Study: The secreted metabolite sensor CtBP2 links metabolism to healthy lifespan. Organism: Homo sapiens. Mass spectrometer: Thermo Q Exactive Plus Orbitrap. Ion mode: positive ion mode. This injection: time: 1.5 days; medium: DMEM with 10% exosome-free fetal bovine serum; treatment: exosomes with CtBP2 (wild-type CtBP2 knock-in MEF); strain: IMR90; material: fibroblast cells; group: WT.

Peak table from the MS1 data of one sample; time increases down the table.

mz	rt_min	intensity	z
287.626	6.93	7.2e4	2
301.131	6.93	2.7e4	2
288.118	6.94	1.8e4	-
293.644	6.95	8.6e4	2
296.123	6.95	3.1e4	-
622.324	6.95	1.4e4	2
586.281	6.96	1.8e4	-
622.576	6.96	1.3e4	-
294.190	6.96	3.9e4	-
128.011	6.96	3.5e4	-
264.144	6.96	3.3e4	1
248.149	6.96	2.4e4	-
480.331	6.96	2.1e4	-
224.149	6.96	1.8e4	-
615.271	6.96	1.5e4	-
565.799	6.96	1.2e4	-
61.028	6.97	5.8e4	-
88.157	6.97	5.1e4	-
92.014	6.97	4.9e4	-
321.147	6.97	3.7e4	2
304.175	6.97	2.6e4	1
322.069	6.97	1.6e4	-
492.279	6.97	1.5e4	-
710.219	6.97	1.4e4	-
308.641	6.97	1.4e4	-
246.133	6.97	1.3e4	-
112.037	6.98	3.4e4	-
156.076	6.98	2.5e4	-
770.731	6.98	2.0e4	-
294.634	6.98	1.6e4	-
201.084	6.98	1.5e4	-
276.144	6.98	1.4e4	-
621.319	6.98	1.4e4	-
621.444	6.98	1.3e4	-
234.133	6.98	1.2e4	-
334.185	6.98	1.1e4	-
74.060	6.99	2.2e4	-
290.159	6.99	2.1e4	-
250.128	6.99	1.8e4	-
260.149	6.99	1.5e4	-
